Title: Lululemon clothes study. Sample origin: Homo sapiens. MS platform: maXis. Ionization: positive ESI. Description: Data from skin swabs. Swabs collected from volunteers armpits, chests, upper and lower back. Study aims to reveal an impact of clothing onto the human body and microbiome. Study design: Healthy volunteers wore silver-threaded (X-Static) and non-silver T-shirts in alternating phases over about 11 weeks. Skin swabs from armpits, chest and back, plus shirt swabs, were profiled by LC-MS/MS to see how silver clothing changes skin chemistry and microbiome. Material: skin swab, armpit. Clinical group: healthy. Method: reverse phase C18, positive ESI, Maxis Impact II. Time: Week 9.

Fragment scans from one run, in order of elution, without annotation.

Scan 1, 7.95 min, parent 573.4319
masses = [102.057, 135.083, 199.060, 211.096, 223.004, 269.226, 303.143, 344.935, 391.684, 437.711, 443.774, 509.773, 533.326, 548.951, 552.288, 570.477, 571.628, 573.432]
heights = [7, 6, 6, 10, 6, 8, 6, 7, 6, 8, 9, 6, 7, 9, 6, 7, 9, 100]

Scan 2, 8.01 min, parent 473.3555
masses = [115.112, 117.092, 118.094, 136.108, 159.120, 173.153, 175.131, 175.181, 196.936, 231.176, 233.176, 291.216, 309.224, 340.309, 349.291, 367.267, 391.089, 471.370]
heights = [40, 100, 14, 8, 8, 46, 68, 8, 8, 10, 52, 19, 13, 8, 8, 14, 9, 12]

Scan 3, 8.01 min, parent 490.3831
masses = [101.097, 115.111, 117.093, 173.153, 174.158, 191.165, 231.198, 233.172, 243.180, 249.202, 272.198, 291.227, 330.239, 407.302, 429.284, 465.341, 484.358, 485.350]
heights = [18, 100, 26, 72, 20, 12, 12, 17, 29, 19, 11, 12, 12, 11, 17, 13, 17, 11]

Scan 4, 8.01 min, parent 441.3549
masses = [159.117, 213.164, 227.163, 267.197, 280.240, 287.994, 343.129, 347.982, 359.333, 397.348, 400.777, 416.725, 423.369, 425.339, 438.274, 438.500, 439.510, 441.356]
heights = [10, 12, 11, 11, 8, 3, 9, 11, 8, 9, 12, 10, 9, 7, 6, 22, 11, 100]

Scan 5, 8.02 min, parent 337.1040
masses = [111.082, 253.259, 254.224, 335.156, 337.105]
heights = [24, 16, 30, 21, 100]

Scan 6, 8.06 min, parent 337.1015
masses = [95.094, 118.097, 173.152, 312.844, 317.241, 317.362, 335.297, 337.103]
heights = [16, 13, 23, 15, 6, 5, 25, 100]

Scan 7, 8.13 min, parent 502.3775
masses = [99.082, 101.098, 115.076, 115.112, 116.116, 117.092, 118.096, 157.129, 159.138, 173.153, 175.134, 177.144, 231.201, 233.176, 233.203, 289.243, 291.220, 367.264]
heights = [13, 19, 12, 40, 11, 100, 16, 8, 12, 47, 56, 9, 10, 45, 15, 8, 24, 9]

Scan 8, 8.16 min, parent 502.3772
masses = [99.081, 101.096, 115.075, 115.112, 116.118, 117.092, 118.096, 135.101, 173.155, 174.160, 175.133, 176.135, 233.176, 234.180, 291.216, 349.260, 367.276, 465.355]
heights = [7, 17, 17, 56, 14, 100, 14, 11, 49, 7, 72, 16, 19, 11, 15, 10, 9, 10]

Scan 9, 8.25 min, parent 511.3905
masses = [115.110, 117.092, 159.134, 173.156, 175.134, 176.123, 197.114, 231.200, 233.183, 249.203, 273.190, 280.296, 300.316, 307.251, 446.340, 455.236, 487.305, 493.413]
heights = [50, 44, 39, 100, 43, 38, 43, 50, 74, 38, 56, 44, 38, 42, 40, 42, 40, 44]

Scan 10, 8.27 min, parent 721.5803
masses = [145.019, 145.123, 146.125, 173.128, 175.128, 190.904, 193.122, 217.198, 276.191, 289.236, 295.124, 344.206, 362.290, 433.341, 443.178, 655.803, 677.413, 719.527]
heights = [10, 100, 12, 12, 10, 10, 13, 10, 9, 40, 10, 10, 15, 10, 12, 15, 11, 12]

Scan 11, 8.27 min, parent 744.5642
masses = [145.116, 146.128, 147.104, 157.116, 255.173, 275.225, 280.937, 290.237, 337.105, 378.366, 596.363, 699.478, 704.126, 707.449, 740.524, 741.500, 741.581, 744.565]
heights = [7, 7, 11, 8, 7, 7, 7, 12, 8, 7, 7, 7, 8, 7, 10, 11, 8, 100]

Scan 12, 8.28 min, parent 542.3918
masses = [81.033, 99.084, 115.074, 115.112, 117.091, 173.153, 175.133, 176.136, 231.197, 233.174, 289.236, 291.213, 307.249, 311.212, 347.284, 429.283, 485.340, 522.523]
heights = [19, 12, 19, 86, 87, 100, 57, 16, 41, 40, 16, 22, 16, 15, 13, 21, 16, 14]

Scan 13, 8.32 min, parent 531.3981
masses = [99.081, 101.093, 115.076, 115.112, 116.115, 117.092, 119.096, 159.139, 173.154, 174.155, 175.133, 176.135, 231.169, 233.176, 234.176, 251.185, 291.216, 349.259]
heights = [14, 7, 19, 34, 9, 100, 7, 11, 41, 6, 67, 6, 6, 30, 9, 6, 11, 10]

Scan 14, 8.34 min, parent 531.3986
masses = [97.103, 99.080, 101.097, 115.076, 115.113, 117.092, 118.097, 135.100, 173.118, 173.154, 174.159, 175.133, 176.138, 231.200, 233.175, 234.176, 291.215, 349.263]
heights = [4, 8, 8, 8, 51, 100, 5, 6, 4, 49, 6, 64, 5, 4, 44, 6, 14, 4]

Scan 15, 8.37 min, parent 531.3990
masses = [99.081, 101.097, 115.077, 115.113, 116.117, 117.091, 118.095, 135.102, 157.123, 173.154, 175.133, 176.136, 177.147, 233.176, 234.181, 291.217, 292.222, 349.263]
heights = [8, 11, 11, 75, 8, 100, 8, 16, 12, 40, 57, 12, 9, 38, 14, 24, 10, 8]

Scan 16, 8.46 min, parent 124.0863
masses = [124.034, 124.087]
heights = [8, 100]

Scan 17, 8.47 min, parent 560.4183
masses = [97.102, 99.078, 115.077, 115.113, 116.115, 117.049, 117.091, 159.142, 173.154, 175.133, 176.138, 233.145, 233.177, 251.182, 291.216, 292.217, 407.297, 465.341]
heights = [7, 8, 11, 42, 8, 8, 100, 8, 36, 72, 21, 10, 25, 10, 25, 7, 9, 15]

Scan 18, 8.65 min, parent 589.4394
masses = [99.079, 115.079, 115.112, 116.114, 117.091, 135.101, 173.154, 174.159, 175.133, 176.139, 231.196, 233.175, 234.178, 251.188, 291.218, 309.222, 349.259, 466.352]
heights = [6, 15, 40, 7, 100, 11, 37, 8, 72, 6, 13, 29, 12, 10, 10, 6, 14, 5]

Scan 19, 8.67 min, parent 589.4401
masses = [99.083, 101.095, 115.076, 115.112, 117.091, 118.096, 159.137, 173.153, 174.159, 175.133, 176.136, 231.197, 233.174, 234.177, 291.217, 349.257, 407.297, 523.381]
heights = [10, 7, 13, 54, 100, 8, 6, 62, 8, 54, 7, 12, 41, 8, 14, 8, 8, 6]

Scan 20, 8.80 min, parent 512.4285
masses = [97.105, 168.142, 172.032, 186.151, 198.145, 224.158, 240.141, 256.197, 258.144, 267.236, 272.184, 273.188, 278.275, 326.302, 355.350, 437.295, 510.430, 512.430]
heights = [11, 9, 9, 30, 13, 10, 9, 18, 11, 9, 17, 9, 10, 27, 13, 10, 11, 100]

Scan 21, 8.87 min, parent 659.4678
masses = [101.094, 115.113, 117.091, 173.155, 231.197, 233.176, 235.107, 251.050, 262.043, 327.068, 371.234, 383.142, 495.264, 551.339, 607.375, 607.387, 622.536, 629.457]
heights = [24, 80, 60, 100, 47, 47, 29, 26, 23, 26, 32, 32, 24, 24, 28, 26, 24, 24]

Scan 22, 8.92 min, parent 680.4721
masses = [205.135, 241.204, 251.051, 327.075, 383.142, 412.382, 439.155, 439.205, 440.210, 495.270, 551.329, 552.340, 553.334, 607.390, 609.399, 663.457, 664.459, 665.485]
heights = [24, 26, 36, 37, 49, 30, 27, 95, 42, 95, 67, 80, 33, 59, 29, 100, 58, 26]

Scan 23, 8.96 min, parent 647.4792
masses = [99.081, 115.076, 115.112, 116.118, 117.091, 173.116, 173.154, 174.157, 175.134, 176.137, 231.197, 233.175, 234.176, 251.185, 291.212, 349.252, 407.297, 644.503]
heights = [24, 20, 64, 12, 100, 11, 93, 11, 47, 13, 22, 79, 13, 13, 36, 16, 11, 12]

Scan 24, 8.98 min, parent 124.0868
masses = [83.060, 124.086]
heights = [13, 100]

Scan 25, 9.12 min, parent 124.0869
masses = [83.060, 124.088]
heights = [9, 100]

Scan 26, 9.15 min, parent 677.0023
masses = [99.083, 115.076, 115.112, 116.115, 117.092, 118.093, 173.155, 174.158, 175.133, 176.136, 177.151, 231.152, 231.196, 233.174, 291.217, 349.262, 350.265, 407.301]
heights = [9, 16, 100, 25, 82, 10, 93, 15, 69, 9, 10, 12, 20, 50, 12, 12, 8, 14]

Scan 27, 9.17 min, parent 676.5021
masses = [99.082, 101.098, 115.075, 115.112, 116.116, 117.091, 118.095, 159.136, 173.154, 174.157, 175.134, 217.178, 231.158, 231.194, 233.176, 291.219, 349.262, 408.305]
heights = [7, 8, 20, 100, 10, 84, 9, 7, 75, 11, 64, 7, 13, 16, 63, 44, 12, 7]

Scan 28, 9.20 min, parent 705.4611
masses = [115.113, 117.090, 173.157, 193.015, 232.185, 233.175, 234.183, 249.061, 284.295, 309.199, 349.197, 365.086, 407.308, 541.527, 655.503, 691.423, 703.018, 705.465]
heights = [100, 61, 99, 27, 30, 58, 30, 45, 45, 36, 27, 25, 38, 26, 29, 28, 31, 51]

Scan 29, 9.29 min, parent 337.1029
masses = [151.094, 192.840, 219.095, 293.126, 298.310, 319.808, 333.833, 335.097, 335.185, 337.105]
heights = [6, 11, 8, 12, 16, 9, 9, 12, 12, 100]

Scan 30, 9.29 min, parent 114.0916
masses = [114.076, 114.091]
heights = [37, 100]

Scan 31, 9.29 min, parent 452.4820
masses = [159.109, 196.028, 210.238, 246.244, 256.263, 291.829, 303.177, 326.333, 409.306, 448.092, 448.830, 450.160, 452.481]
heights = [8, 12, 9, 9, 11, 7, 8, 6, 8, 7, 7, 6, 100]

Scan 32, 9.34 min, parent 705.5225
masses = [101.095, 115.074, 115.112, 117.092, 118.094, 173.114, 173.154, 173.181, 174.158, 175.134, 191.165, 231.195, 232.195, 233.175, 234.179, 291.213, 349.258, 465.345]
heights = [12, 12, 59, 100, 9, 11, 56, 9, 14, 72, 17, 21, 10, 35, 12, 17, 10, 11]

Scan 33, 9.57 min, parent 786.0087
masses = [87.056, 173.162, 236.104, 355.339, 488.313, 666.434, 756.524, 756.664, 756.905, 757.029, 757.529, 758.023, 758.556, 759.018, 760.064, 763.483, 783.522, 786.008]
heights = [4, 4, 4, 4, 4, 4, 100, 4, 4, 77, 49, 19, 5, 4, 5, 4, 4, 16]

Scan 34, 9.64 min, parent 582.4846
masses = [95.087, 119.090, 122.097, 132.067, 175.144, 196.134, 198.147, 233.220, 260.227, 288.264, 304.260, 334.273, 335.278, 364.284, 390.301, 418.239, 433.156, 582.487]
heights = [11, 10, 10, 12, 9, 11, 12, 9, 10, 9, 17, 28, 20, 14, 13, 13, 16, 100]

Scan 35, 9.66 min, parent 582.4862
masses = [104.075, 109.110, 115.114, 121.099, 142.080, 218.186, 233.099, 238.263, 334.272, 335.274, 335.296, 364.282, 390.263, 579.503, 580.466, 580.505, 580.516, 582.487]
heights = [17, 21, 16, 17, 17, 17, 18, 16, 61, 24, 19, 17, 19, 18, 27, 20, 27, 100]

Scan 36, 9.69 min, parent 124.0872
masses = [105.952, 124.087]
heights = [11, 100]

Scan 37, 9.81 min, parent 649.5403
masses = [117.088, 164.929, 231.120, 232.202, 235.000, 255.227, 273.190, 371.249, 380.748, 389.258, 505.343, 542.873, 573.352, 579.505, 603.400, 628.103, 628.757, 649.533]
heights = [19, 20, 32, 23, 21, 26, 23, 22, 26, 22, 22, 21, 20, 25, 24, 50, 24, 100]

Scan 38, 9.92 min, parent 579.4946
masses = [115.962, 142.938, 164.917, 164.947, 181.159, 198.975, 199.211, 210.911, 216.928, 232.203, 257.229, 284.285, 284.815, 358.348, 373.136, 412.911, 515.454, 579.494]
heights = [21, 12, 40, 21, 26, 23, 20, 19, 14, 22, 16, 18, 16, 16, 15, 17, 16, 100]

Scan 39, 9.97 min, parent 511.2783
masses = [142.940, 160.943, 215.163, 226.959, 230.105, 262.888, 306.892, 308.894, 400.880, 482.788, 491.036]
heights = [100, 25, 17, 22, 22, 24, 39, 19, 20, 14, 27]

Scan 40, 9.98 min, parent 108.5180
masses = [74.938, 76.934, 89.011, 89.963, 91.930, 93.961, 97.009, 98.017, 100.012, 100.957, 101.013]
heights = [31, 33, 50, 32, 36, 29, 76, 100, 43, 39, 35]

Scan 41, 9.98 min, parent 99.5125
masses = [79.030, 82.017, 88.003, 88.022, 89.001, 89.019, 91.022, 92.949, 97.011, 97.036, 97.958, 98.008]
heights = [21, 50, 62, 62, 73, 27, 34, 27, 100, 39, 81, 75]

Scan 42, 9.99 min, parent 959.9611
masses = [126.079, 232.913, 238.912, 265.919, 294.840, 349.048, 454.990, 607.292, 637.758, 760.492, 767.345, 776.796, 827.181, 856.923, 871.506, 931.210, 949.186, 957.987]
heights = [84, 100, 65, 81, 48, 61, 65, 55, 55, 65, 61, 55, 61, 81, 77, 52, 58, 52]

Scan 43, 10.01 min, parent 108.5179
masses = [82.997, 89.946, 90.947, 96.009, 98.014, 100.014, 107.002]
heights = [32, 41, 31, 47, 100, 49, 43]
